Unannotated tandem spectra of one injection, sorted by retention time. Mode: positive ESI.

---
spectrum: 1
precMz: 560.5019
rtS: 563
mass: [305.196, 560.498]
ab: [9, 100]

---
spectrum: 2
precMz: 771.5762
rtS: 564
mass: [146.982, 164.993, 184.072, 185.077, 198.087, 599.492, 723.495, 724.499, 760.586, 761.596, 768.549, 769.559]
ab: [9, 3, 100, 5, 2, 4, 6, 4, 7, 3, 3, 2]

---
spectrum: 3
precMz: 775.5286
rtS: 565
mass: [146.982, 184.071, 185.074, 267.088, 573.482, 595.466, 596.462, 597.483, 599.495, 663.407, 719.461, 761.595, 773.580, 775.534]
ab: [28, 100, 6, 3, 4, 10, 3, 3, 4, 5, 3, 3, 3, 43]

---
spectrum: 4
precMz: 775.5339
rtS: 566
mass: [125.001, 146.982, 184.073, 185.075, 198.088, 267.083, 285.094, 573.484, 595.456, 599.503, 663.403, 719.463, 760.593, 775.530]
ab: [3, 23, 100, 4, 3, 3, 4, 5, 7, 3, 7, 5, 3, 30]

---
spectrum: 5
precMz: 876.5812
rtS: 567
mass: [146.981, 184.076, 305.097, 323.112, 324.114, 625.519, 749.518, 808.522, 808.586, 809.601, 815.566, 816.570, 872.633, 873.630]
ab: [58, 21, 32, 100, 19, 29, 26, 21, 56, 19, 37, 22, 32, 34]

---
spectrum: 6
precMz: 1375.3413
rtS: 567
mass: [146.976, 184.072, 599.501, 723.493, 724.489, 782.374, 782.563, 783.567, 784.572, 785.588, 795.553, 850.509, 1373.342, 1375.353]
ab: [3, 5, 5, 10, 9, 3, 100, 60, 14, 3, 2, 3, 17, 26]

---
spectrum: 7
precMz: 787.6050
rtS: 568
mass: [146.982, 147.987, 184.073, 185.077, 578.524, 579.525, 599.501, 600.504, 601.505, 724.499, 725.496, 783.566, 784.574, 785.587]
ab: [56, 5, 100, 7, 12, 9, 5, 21, 13, 11, 7, 13, 9, 4]

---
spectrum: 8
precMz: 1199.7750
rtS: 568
mass: [225.049, 599.499, 600.518, 723.409, 723.514, 724.494, 782.507, 782.572, 783.574, 784.569, 850.592, 1197.573, 1197.668, 1199.777]
ab: [1, 2, 1, 1, 4, 1, 3, 10, 4, 1, 1, 1, 1, 100]

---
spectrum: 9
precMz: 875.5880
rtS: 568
mass: [146.981, 259.095, 277.105, 305.101, 323.109, 324.114, 379.184, 703.445, 808.579, 815.564, 816.576, 872.625, 873.633, 875.586]
ab: [15, 9, 11, 10, 47, 13, 7, 8, 8, 16, 13, 45, 27, 100]

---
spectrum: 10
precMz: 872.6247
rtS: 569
mass: [259.099, 305.099, 323.109, 334.170, 362.167, 380.169, 703.437, 760.499, 808.586, 812.598, 815.563, 870.584, 870.611, 872.623]
ab: [16, 14, 44, 8, 8, 8, 9, 9, 7, 20, 19, 12, 16, 100]

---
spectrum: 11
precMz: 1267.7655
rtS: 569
mass: [723.465, 782.482, 782.564, 783.573, 784.615, 1199.610, 1199.690, 1199.769, 1200.523, 1200.616, 1200.783, 1201.646, 1201.786, 1202.788]
ab: [4, 6, 14, 6, 3, 9, 26, 100, 6, 4, 62, 8, 36, 14]

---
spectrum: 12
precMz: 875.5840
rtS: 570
mass: [146.984, 184.073, 277.105, 305.103, 323.111, 324.113, 362.161, 749.498, 808.583, 809.593, 815.565, 872.619, 873.626, 875.588]
ab: [24, 13, 13, 24, 52, 12, 11, 10, 20, 12, 16, 50, 46, 100]

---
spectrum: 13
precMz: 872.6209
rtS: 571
mass: [146.986, 184.073, 277.109, 305.102, 323.111, 625.517, 749.503, 806.564, 808.577, 812.612, 813.584, 815.561, 870.587, 872.627]
ab: [11, 13, 12, 21, 38, 10, 8, 12, 15, 8, 9, 12, 26, 100]

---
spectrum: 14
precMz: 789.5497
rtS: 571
mass: [146.984, 184.074, 185.073, 207.101, 235.094, 279.086, 297.096, 617.404, 677.427, 729.533, 730.535, 786.589, 787.591, 789.550]
ab: [4, 100, 6, 5, 5, 11, 20, 8, 7, 14, 7, 10, 5, 88]

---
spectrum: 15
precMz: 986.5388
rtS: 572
mass: [146.984, 222.080, 723.468, 723.511, 724.494, 780.565, 782.397, 782.570, 783.575, 784.500, 784.578, 850.409, 850.558, 851.559]
ab: [3, 3, 8, 13, 4, 5, 5, 100, 51, 3, 14, 3, 30, 12]

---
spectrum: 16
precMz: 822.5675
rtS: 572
mass: [100.116, 146.986, 184.070, 639.500, 640.479, 640.508, 641.503, 642.523, 756.552, 763.401, 763.502, 764.484, 765.513, 822.559]
ab: [26, 43, 35, 100, 27, 29, 21, 11, 13, 13, 48, 20, 15, 24]

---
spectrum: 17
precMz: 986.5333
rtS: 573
mass: [146.982, 184.073, 577.518, 599.498, 600.499, 723.495, 724.491, 725.498, 780.556, 782.405, 782.565, 783.569, 784.568, 850.545]
ab: [24, 5, 10, 25, 6, 35, 17, 6, 7, 6, 100, 56, 11, 11]

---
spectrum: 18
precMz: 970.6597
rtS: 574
mass: [146.981, 418.186, 419.187, 723.487, 724.495, 782.564, 783.565, 784.599, 832.491, 832.578, 910.611, 910.648, 911.660, 970.659]
ab: [8, 8, 6, 9, 7, 21, 12, 6, 7, 7, 8, 9, 9, 100]

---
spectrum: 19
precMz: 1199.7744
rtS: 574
mass: [146.977, 599.502, 723.495, 724.507, 725.490, 782.421, 782.563, 783.535, 783.578, 784.572, 802.564, 808.569, 850.543, 1199.778]
ab: [14, 13, 19, 9, 6, 7, 100, 26, 39, 16, 5, 5, 5, 44]

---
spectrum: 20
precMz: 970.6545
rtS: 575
mass: [146.981, 418.179, 599.486, 723.431, 724.503, 782.507, 782.571, 783.556, 784.553, 832.571, 833.586, 910.635, 911.650, 970.657]
ab: [36, 18, 14, 7, 7, 14, 29, 16, 8, 10, 8, 15, 10, 100]

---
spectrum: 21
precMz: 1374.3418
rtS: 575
mass: [184.074, 299.055, 355.072, 357.066, 371.096, 372.104, 373.090, 723.491, 782.568, 783.567, 784.577, 808.581, 850.525, 1374.342]
ab: [6, 7, 8, 6, 6, 7, 7, 6, 100, 38, 11, 5, 7, 45]

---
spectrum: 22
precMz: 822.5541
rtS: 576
mass: [100.112, 146.982, 184.068, 639.376, 639.492, 640.398, 640.500, 641.518, 757.559, 763.450, 763.497, 764.436, 764.497, 765.513]
ab: [20, 52, 36, 9, 100, 11, 48, 22, 9, 23, 43, 11, 32, 13]

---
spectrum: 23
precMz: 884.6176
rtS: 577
mass: [146.984, 374.159, 392.179, 599.501, 600.475, 712.475, 723.496, 724.470, 772.498, 782.570, 783.570, 784.578, 824.592, 884.628]
ab: [19, 14, 7, 6, 5, 5, 18, 8, 9, 29, 15, 5, 9, 100]

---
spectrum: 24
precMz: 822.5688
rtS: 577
mass: [100.110, 146.982, 184.071, 639.389, 639.493, 640.422, 640.495, 641.508, 693.439, 763.487, 764.432, 764.489, 765.532, 822.576]
ab: [43, 67, 27, 13, 100, 16, 38, 29, 10, 49, 12, 23, 9, 20]

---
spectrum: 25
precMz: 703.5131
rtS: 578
mass: [184.075, 286.148, 304.156, 322.162, 350.161, 434.288, 462.274, 479.262, 480.252, 591.387, 592.319, 592.389, 593.386, 703.511]
ab: [2, 2, 2, 3, 2, 2, 2, 7, 2, 26, 1, 9, 2, 100]

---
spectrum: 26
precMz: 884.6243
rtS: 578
mass: [146.981, 305.985, 328.149, 374.163, 392.172, 599.503, 600.363, 600.486, 723.496, 772.504, 782.555, 783.560, 824.597, 884.628]
ab: [9, 10, 7, 8, 8, 9, 5, 6, 9, 5, 23, 13, 14, 100]

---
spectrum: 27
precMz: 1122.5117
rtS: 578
mass: [146.983, 599.501, 600.513, 723.491, 724.462, 724.503, 778.555, 782.455, 782.565, 783.574, 784.516, 784.581, 850.556, 851.552]
ab: [12, 7, 4, 18, 5, 7, 4, 7, 100, 47, 6, 17, 10, 6]

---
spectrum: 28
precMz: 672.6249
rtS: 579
mass: [200.951, 286.903, 669.551, 670.501, 672.622]
ab: [10, 4, 6, 6, 100]

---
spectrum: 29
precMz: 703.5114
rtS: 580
mass: [226.949, 286.142, 322.166, 350.155, 434.290, 461.252, 462.266, 479.261, 480.263, 517.315, 591.386, 592.390, 593.398, 703.513]
ab: [1, 1, 1, 1, 1, 1, 1, 6, 1, 1, 26, 7, 2, 100]

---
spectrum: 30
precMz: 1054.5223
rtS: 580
mass: [146.981, 599.503, 600.501, 723.490, 724.502, 778.528, 780.544, 782.567, 783.419, 783.576, 784.525, 784.578, 850.559, 997.643]
ab: [15, 7, 4, 37, 13, 4, 6, 100, 4, 55, 8, 15, 6, 3]

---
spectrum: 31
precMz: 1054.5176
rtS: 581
mass: [146.985, 577.494, 577.533, 599.505, 600.509, 723.495, 724.496, 778.540, 780.538, 782.568, 783.571, 784.580, 785.586, 850.561]
ab: [20, 4, 4, 18, 8, 23, 9, 4, 6, 100, 59, 15, 4, 11]

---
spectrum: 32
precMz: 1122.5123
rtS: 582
mass: [723.490, 782.409, 782.463, 782.574, 783.459, 783.575, 784.577, 850.420, 850.561, 851.470, 851.562, 852.570, 918.468, 918.548]
ab: [5, 6, 12, 100, 7, 46, 15, 5, 45, 4, 14, 7, 4, 6]

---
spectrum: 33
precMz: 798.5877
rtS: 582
mass: [100.112, 146.982, 184.075, 265.250, 577.504, 597.488, 599.502, 619.469, 686.467, 737.503, 743.471, 749.513, 782.574, 798.586]
ab: [5, 38, 100, 4, 4, 5, 4, 12, 7, 7, 9, 5, 5, 59]

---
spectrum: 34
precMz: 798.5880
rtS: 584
mass: [146.982, 184.073, 577.524, 599.495, 619.478, 686.428, 686.462, 688.442, 723.502, 743.465, 783.584, 795.571, 796.580, 798.587]
ab: [28, 100, 8, 7, 9, 6, 8, 4, 6, 5, 5, 5, 4, 57]

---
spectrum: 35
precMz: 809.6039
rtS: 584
mass: [146.981, 147.988, 164.995, 184.072, 185.077, 527.353, 603.538, 604.530, 625.517, 626.521, 627.525, 749.507, 750.511, 809.610]
ab: [30, 2, 2, 45, 4, 2, 7, 3, 12, 6, 2, 11, 4, 100]

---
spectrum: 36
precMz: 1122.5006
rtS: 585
mass: [146.982, 577.526, 578.520, 599.495, 600.510, 723.495, 778.515, 780.562, 782.568, 783.449, 783.563, 784.567, 850.552, 851.560]
ab: [6, 4, 3, 11, 4, 18, 5, 4, 100, 4, 54, 13, 22, 7]

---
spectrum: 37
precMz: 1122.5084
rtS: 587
mass: [146.980, 184.073, 599.493, 723.401, 723.497, 724.513, 782.361, 782.428, 782.572, 783.573, 784.531, 784.577, 850.573, 851.572]
ab: [6, 8, 4, 4, 11, 7, 5, 6, 100, 40, 5, 12, 16, 6]

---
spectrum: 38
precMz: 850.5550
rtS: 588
mass: [146.982, 164.992, 577.519, 578.522, 599.395, 599.500, 600.419, 600.505, 723.494, 724.493, 725.501, 782.569, 783.567, 784.573]
ab: [75, 5, 18, 8, 5, 41, 4, 17, 49, 19, 8, 100, 36, 13]

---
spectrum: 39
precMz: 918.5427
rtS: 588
mass: [146.982, 164.993, 577.521, 578.522, 599.501, 600.505, 723.493, 724.498, 725.492, 780.557, 782.565, 783.569, 784.576, 785.586]
ab: [60, 4, 15, 8, 38, 17, 47, 19, 5, 4, 100, 52, 11, 4]

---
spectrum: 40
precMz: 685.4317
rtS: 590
mass: [685.181, 685.433]
ab: [1, 100]

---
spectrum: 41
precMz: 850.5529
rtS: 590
mass: [146.981, 577.517, 578.519, 579.527, 599.499, 600.501, 601.498, 723.376, 723.492, 724.498, 725.503, 782.567, 783.570, 784.572]
ab: [62, 19, 9, 3, 42, 15, 4, 5, 50, 19, 6, 100, 41, 13]

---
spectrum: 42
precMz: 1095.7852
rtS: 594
mass: [146.984, 184.075, 226.948, 599.516, 723.487, 782.551, 783.552, 784.513, 808.597, 809.578, 822.551, 1091.730, 1092.722, 1095.795]
ab: [21, 6, 10, 7, 13, 49, 25, 7, 6, 6, 10, 6, 6, 100]

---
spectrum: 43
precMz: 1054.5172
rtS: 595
mass: [146.982, 599.496, 723.492, 724.495, 778.540, 780.537, 782.568, 783.453, 783.565, 784.572, 850.534, 851.564, 1051.761, 1052.770]
ab: [9, 12, 23, 9, 4, 5, 100, 7, 47, 11, 8, 5, 73, 45]

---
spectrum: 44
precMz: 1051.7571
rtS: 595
mass: [146.982, 577.517, 599.494, 600.517, 723.485, 724.493, 778.530, 780.552, 782.566, 783.571, 784.568, 850.532, 851.570, 1051.766]
ab: [14, 4, 10, 5, 23, 9, 9, 4, 100, 37, 10, 10, 4, 93]

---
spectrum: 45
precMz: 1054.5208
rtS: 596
mass: [146.982, 577.514, 599.497, 600.501, 723.497, 724.495, 778.529, 782.395, 782.567, 783.569, 784.577, 850.562, 1051.762, 1052.767]
ab: [14, 5, 11, 4, 21, 11, 3, 4, 100, 33, 11, 9, 49, 33]

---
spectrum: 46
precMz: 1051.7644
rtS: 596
mass: [146.983, 599.497, 723.490, 724.491, 778.530, 780.541, 782.361, 782.570, 783.471, 783.567, 784.570, 808.566, 850.548, 1051.761]
ab: [19, 12, 22, 7, 8, 6, 4, 100, 7, 40, 9, 4, 9, 45]

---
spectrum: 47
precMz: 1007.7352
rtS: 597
mass: [146.981, 359.106, 395.138, 599.505, 723.487, 724.486, 782.564, 783.560, 802.512, 808.585, 1003.665, 1004.675, 1005.669, 1007.738]
ab: [6, 2, 2, 3, 2, 2, 12, 5, 2, 2, 5, 6, 3, 100]

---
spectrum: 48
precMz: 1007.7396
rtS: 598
mass: [146.980, 337.126, 599.496, 723.491, 782.432, 782.563, 783.572, 784.571, 808.580, 1003.594, 1003.651, 1004.687, 1005.691, 1007.740]
ab: [3, 2, 3, 4, 2, 12, 4, 2, 3, 2, 3, 2, 4, 100]

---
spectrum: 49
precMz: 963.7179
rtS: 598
mass: [146.981, 226.951, 299.180, 307.248, 720.283, 723.505, 782.494, 782.577, 783.565, 784.580, 828.506, 828.549, 832.572, 963.710]
ab: [3, 2, 2, 2, 2, 2, 2, 5, 3, 2, 2, 2, 1, 100]

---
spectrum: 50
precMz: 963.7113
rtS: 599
mass: [146.984, 308.263, 309.269, 749.512, 782.511, 782.563, 783.554, 784.590, 808.590, 828.561, 829.557, 959.633, 959.676, 963.712]
ab: [2, 1, 1, 1, 1, 6, 2, 1, 1, 3, 1, 1, 1, 100]

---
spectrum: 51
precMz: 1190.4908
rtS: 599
mass: [146.974, 184.071, 601.506, 723.506, 724.495, 780.554, 782.569, 783.567, 784.558, 808.588, 850.501, 850.557, 851.554, 918.554]
ab: [6, 5, 5, 11, 8, 5, 100, 44, 13, 7, 6, 21, 7, 7]

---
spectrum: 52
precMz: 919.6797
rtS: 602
mass: [146.982, 351.105, 577.512, 578.523, 599.499, 600.503, 723.494, 724.489, 725.501, 782.566, 783.568, 784.572, 917.628, 919.679]
ab: [30, 5, 12, 4, 20, 9, 29, 15, 3, 62, 33, 8, 15, 100]

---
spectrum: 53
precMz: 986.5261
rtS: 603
mass: [146.956, 146.982, 164.993, 599.504, 600.494, 723.485, 724.493, 725.502, 778.534, 780.546, 782.566, 783.573, 784.567, 850.556]
ab: [3, 22, 3, 20, 7, 34, 12, 5, 3, 5, 100, 48, 14, 5]

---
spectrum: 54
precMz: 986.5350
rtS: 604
mass: [146.983, 577.517, 599.500, 600.505, 723.496, 724.498, 725.507, 780.551, 782.427, 782.568, 783.450, 783.572, 784.576, 850.560]
ab: [13, 5, 16, 10, 27, 12, 5, 4, 6, 100, 4, 49, 13, 6]

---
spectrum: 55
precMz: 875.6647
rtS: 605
mass: [146.979, 226.956, 625.514, 626.505, 723.489, 749.494, 750.509, 782.573, 808.379, 808.581, 809.583, 810.597, 873.639, 875.664]
ab: [7, 2, 6, 2, 2, 4, 2, 3, 3, 10, 4, 2, 2, 100]

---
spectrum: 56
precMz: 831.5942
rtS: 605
mass: [146.984, 184.070, 226.957, 645.494, 646.496, 649.522, 650.525, 719.476, 720.469, 773.508, 775.522, 828.559, 829.556, 831.602]
ab: [22, 5, 5, 13, 9, 21, 8, 12, 8, 9, 5, 6, 8, 100]

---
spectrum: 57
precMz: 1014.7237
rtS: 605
mass: [146.981, 226.937, 349.129, 599.502, 723.496, 749.518, 782.464, 782.569, 783.557, 808.583, 809.584, 1012.613, 1012.723, 1014.721]
ab: [31, 14, 35, 18, 26, 19, 17, 74, 31, 38, 24, 19, 54, 100]

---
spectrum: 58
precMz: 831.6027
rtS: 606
mass: [146.982, 184.074, 285.101, 645.479, 646.489, 649.511, 650.507, 651.524, 719.472, 720.473, 769.477, 773.518, 828.543, 831.603]
ab: [17, 8, 4, 7, 7, 10, 3, 3, 11, 4, 3, 7, 3, 100]

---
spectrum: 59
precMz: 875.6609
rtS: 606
mass: [146.981, 184.070, 226.953, 603.528, 625.527, 626.516, 749.518, 750.499, 750.547, 782.575, 808.583, 809.585, 810.536, 875.665]
ab: [21, 3, 5, 5, 12, 6, 7, 5, 4, 6, 27, 4, 4, 100]

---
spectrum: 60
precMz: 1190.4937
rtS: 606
mass: [146.982, 577.512, 599.510, 600.506, 723.496, 724.496, 778.566, 782.573, 783.571, 784.562, 850.526, 850.562, 851.580, 919.535]
ab: [8, 5, 9, 5, 8, 6, 5, 100, 25, 9, 10, 15, 7, 5]

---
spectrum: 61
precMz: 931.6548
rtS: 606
mass: [146.983, 226.951, 305.108, 323.112, 723.502, 782.564, 808.562, 871.631, 872.646, 927.633, 927.720, 928.684, 929.697, 931.656]
ab: [10, 8, 10, 41, 10, 14, 11, 10, 9, 11, 17, 57, 27, 100]

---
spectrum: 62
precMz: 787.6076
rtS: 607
mass: [146.981, 147.984, 164.997, 184.074, 185.076, 578.518, 579.529, 600.503, 601.511, 724.489, 725.494, 783.573, 784.577, 785.585]
ab: [33, 3, 3, 100, 8, 8, 6, 12, 8, 8, 6, 9, 11, 4]

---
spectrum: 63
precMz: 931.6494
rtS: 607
mass: [146.985, 226.947, 259.093, 277.108, 305.105, 323.114, 782.570, 783.557, 871.626, 872.630, 927.680, 928.695, 929.691, 931.655]
ab: [14, 7, 5, 8, 12, 33, 14, 9, 13, 9, 15, 45, 27, 100]

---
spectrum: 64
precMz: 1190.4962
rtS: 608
mass: [146.980, 184.076, 723.491, 778.537, 780.552, 781.562, 782.567, 783.482, 783.572, 784.586, 832.576, 850.552, 851.564, 852.566]
ab: [8, 10, 18, 5, 7, 5, 100, 9, 40, 16, 5, 11, 7, 5]

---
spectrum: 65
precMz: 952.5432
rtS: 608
mass: [146.983, 362.914, 723.470, 723.494, 724.482, 778.568, 780.525, 782.439, 782.573, 783.575, 784.543, 850.566, 851.563, 949.711]
ab: [8, 7, 9, 10, 5, 5, 7, 11, 100, 41, 16, 15, 7, 6]

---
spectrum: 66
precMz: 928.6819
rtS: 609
mass: [146.977, 184.077, 226.952, 259.099, 305.103, 323.070, 323.110, 782.574, 868.677, 871.612, 872.632, 925.695, 926.687, 928.691]
ab: [10, 14, 12, 10, 16, 15, 43, 21, 10, 16, 8, 91, 92, 100]

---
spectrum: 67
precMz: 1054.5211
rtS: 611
mass: [146.982, 577.528, 599.505, 600.504, 723.497, 724.424, 724.501, 779.555, 780.548, 782.433, 782.570, 783.572, 784.550, 850.567]
ab: [20, 4, 14, 6, 23, 5, 16, 4, 4, 4, 100, 60, 8, 6]

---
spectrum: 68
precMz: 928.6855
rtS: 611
mass: [146.984, 305.092, 323.065, 323.111, 324.114, 341.121, 362.157, 759.502, 782.550, 783.574, 871.639, 925.702, 926.688, 928.694]
ab: [14, 11, 11, 52, 8, 6, 8, 9, 10, 7, 15, 80, 74, 100]

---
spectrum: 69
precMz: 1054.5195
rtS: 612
mass: [146.982, 599.506, 600.491, 723.484, 724.510, 725.507, 778.537, 779.535, 782.570, 783.571, 784.501, 784.575, 850.552, 851.558]
ab: [13, 10, 4, 20, 9, 4, 7, 5, 100, 42, 4, 11, 6, 4]

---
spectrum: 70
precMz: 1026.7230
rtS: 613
mass: [146.981, 390.198, 400.176, 418.190, 599.512, 645.491, 723.502, 724.465, 756.564, 782.563, 783.442, 783.565, 967.729, 1026.716]
ab: [11, 10, 9, 25, 14, 7, 11, 9, 8, 35, 8, 16, 11, 100]

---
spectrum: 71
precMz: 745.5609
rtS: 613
mass: [184.072, 200.951, 226.949, 521.324, 633.412, 633.443, 634.432, 635.402, 635.455, 636.387, 636.443, 743.461, 743.579, 745.554]
ab: [100, 47, 12, 10, 18, 17, 10, 13, 19, 12, 11, 14, 42, 79]

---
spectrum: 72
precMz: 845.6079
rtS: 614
mass: [146.981, 235.094, 279.080, 297.097, 577.519, 595.468, 599.499, 723.490, 734.496, 778.529, 782.567, 842.661, 843.635, 845.608]
ab: [37, 11, 11, 20, 13, 14, 19, 29, 9, 12, 37, 9, 11, 100]

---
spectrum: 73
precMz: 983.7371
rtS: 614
mass: [146.981, 577.515, 599.462, 599.501, 600.509, 719.459, 723.491, 724.498, 778.537, 782.564, 783.571, 784.588, 850.533, 983.740]
ab: [20, 5, 10, 16, 5, 4, 28, 7, 7, 100, 34, 7, 5, 55]

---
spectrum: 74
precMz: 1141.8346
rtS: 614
mass: [146.985, 184.071, 309.281, 599.513, 723.489, 724.483, 782.442, 782.572, 783.491, 783.569, 784.568, 808.567, 850.530, 1141.834]
ab: [9, 7, 6, 7, 15, 6, 7, 50, 6, 33, 8, 13, 9, 100]

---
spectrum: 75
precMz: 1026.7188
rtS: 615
mass: [146.982, 184.075, 226.952, 354.174, 372.184, 418.186, 723.488, 782.452, 782.577, 783.533, 783.581, 784.585, 808.564, 1026.724]
ab: [15, 7, 8, 7, 8, 14, 8, 9, 33, 9, 12, 7, 7, 100]

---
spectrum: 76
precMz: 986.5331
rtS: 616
mass: [146.981, 599.446, 599.500, 600.509, 723.494, 724.433, 724.504, 782.568, 783.574, 784.580, 850.566, 983.741, 984.596, 984.747]
ab: [15, 3, 12, 7, 26, 3, 12, 100, 46, 10, 6, 79, 5, 52]

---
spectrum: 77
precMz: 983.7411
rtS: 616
mass: [146.981, 226.946, 577.502, 599.502, 600.505, 723.490, 724.498, 778.541, 780.556, 782.565, 783.571, 784.566, 850.560, 983.741]
ab: [15, 4, 4, 18, 3, 25, 8, 7, 5, 97, 34, 6, 6, 100]

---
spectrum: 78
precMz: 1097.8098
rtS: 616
mass: [309.264, 310.231, 599.491, 723.500, 782.414, 782.487, 782.574, 783.583, 784.564, 808.598, 824.575, 828.553, 1027.737, 1097.808]
ab: [3, 3, 3, 8, 3, 7, 19, 15, 5, 5, 3, 3, 3, 100]

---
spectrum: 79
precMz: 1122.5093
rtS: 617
mass: [146.985, 599.495, 723.502, 724.498, 725.515, 778.527, 780.543, 782.568, 783.424, 783.570, 784.578, 785.573, 850.558, 851.552]
ab: [4, 5, 14, 8, 3, 4, 5, 100, 3, 49, 10, 4, 15, 9]

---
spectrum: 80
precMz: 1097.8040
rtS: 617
mass: [146.977, 226.952, 309.285, 599.509, 723.490, 756.515, 782.562, 783.573, 808.542, 809.594, 822.537, 823.569, 828.556, 1097.808]
ab: [6, 4, 4, 5, 6, 4, 27, 11, 5, 5, 3, 4, 5, 100]

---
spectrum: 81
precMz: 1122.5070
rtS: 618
mass: [146.970, 599.503, 600.504, 723.486, 724.488, 778.536, 780.557, 782.438, 782.568, 783.567, 784.574, 850.561, 851.540, 1053.809]
ab: [8, 6, 4, 12, 9, 5, 7, 10, 100, 50, 12, 17, 6, 4]

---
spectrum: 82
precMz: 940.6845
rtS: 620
mass: [146.981, 226.955, 362.921, 374.159, 625.518, 723.467, 743.467, 749.504, 782.561, 783.573, 784.590, 808.589, 881.662, 940.698]
ab: [20, 11, 6, 21, 6, 6, 6, 8, 21, 7, 7, 16, 5, 100]

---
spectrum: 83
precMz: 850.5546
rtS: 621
mass: [146.982, 164.991, 577.516, 578.525, 599.500, 600.504, 723.491, 724.502, 725.500, 782.565, 783.568, 784.568, 846.614, 847.628]
ab: [66, 5, 20, 7, 40, 16, 49, 17, 7, 100, 45, 17, 12, 9]

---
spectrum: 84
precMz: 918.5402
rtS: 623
mass: [146.982, 164.996, 577.512, 578.525, 599.497, 600.505, 723.496, 724.489, 725.496, 778.499, 780.558, 782.564, 783.574, 784.581]
ab: [64, 7, 15, 8, 37, 15, 47, 23, 6, 4, 5, 100, 45, 11]

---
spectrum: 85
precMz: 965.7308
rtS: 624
mass: [146.984, 309.283, 310.286, 645.498, 723.510, 771.479, 782.513, 782.582, 783.549, 784.583, 808.604, 828.549, 832.581, 965.732]
ab: [2, 2, 1, 1, 1, 1, 1, 3, 1, 1, 1, 1, 1, 100]

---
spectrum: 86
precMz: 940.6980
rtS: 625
mass: [146.979, 158.971, 226.954, 302.188, 374.166, 625.523, 723.493, 749.524, 782.581, 783.559, 784.563, 808.583, 880.668, 940.705]
ab: [18, 8, 16, 6, 11, 8, 7, 6, 13, 7, 7, 20, 9, 100]

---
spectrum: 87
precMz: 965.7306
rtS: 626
mass: [146.981, 226.947, 309.273, 310.287, 599.492, 723.470, 782.567, 783.553, 783.584, 784.589, 828.547, 828.592, 832.578, 965.731]
ab: [1, 1, 1, 1, 1, 1, 3, 1, 1, 1, 1, 1, 1, 100]

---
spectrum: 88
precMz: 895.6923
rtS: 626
mass: [146.983, 184.074, 200.960, 226.882, 226.942, 362.942, 599.483, 645.466, 759.592, 782.526, 782.574, 783.572, 828.555, 895.688]
ab: [23, 5, 5, 6, 8, 7, 6, 6, 5, 8, 10, 6, 6, 100]

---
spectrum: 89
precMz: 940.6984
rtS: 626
mass: [146.980, 226.953, 374.153, 392.165, 625.496, 782.564, 782.583, 783.589, 802.532, 808.545, 808.593, 809.549, 828.560, 940.690]
ab: [25, 23, 10, 12, 8, 18, 21, 12, 8, 11, 28, 7, 7, 100]

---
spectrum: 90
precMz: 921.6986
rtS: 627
mass: [146.983, 226.947, 577.520, 578.526, 599.499, 600.503, 601.497, 723.489, 724.497, 725.507, 782.569, 783.568, 784.573, 921.701]
ab: [15, 1, 4, 2, 9, 4, 1, 11, 6, 2, 21, 16, 4, 100]

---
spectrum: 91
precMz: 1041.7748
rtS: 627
mass: [146.982, 200.953, 226.946, 430.920, 498.825, 599.509, 723.437, 723.490, 724.482, 782.501, 782.569, 783.561, 808.593, 1041.784]
ab: [17, 6, 11, 9, 6, 6, 10, 15, 6, 15, 64, 37, 6, 100]

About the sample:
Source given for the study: animalia
Instrument: maXis
Preparation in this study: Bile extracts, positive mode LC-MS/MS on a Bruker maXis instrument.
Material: bile
Method: positive mode LC-MS/MS, maXis
Project: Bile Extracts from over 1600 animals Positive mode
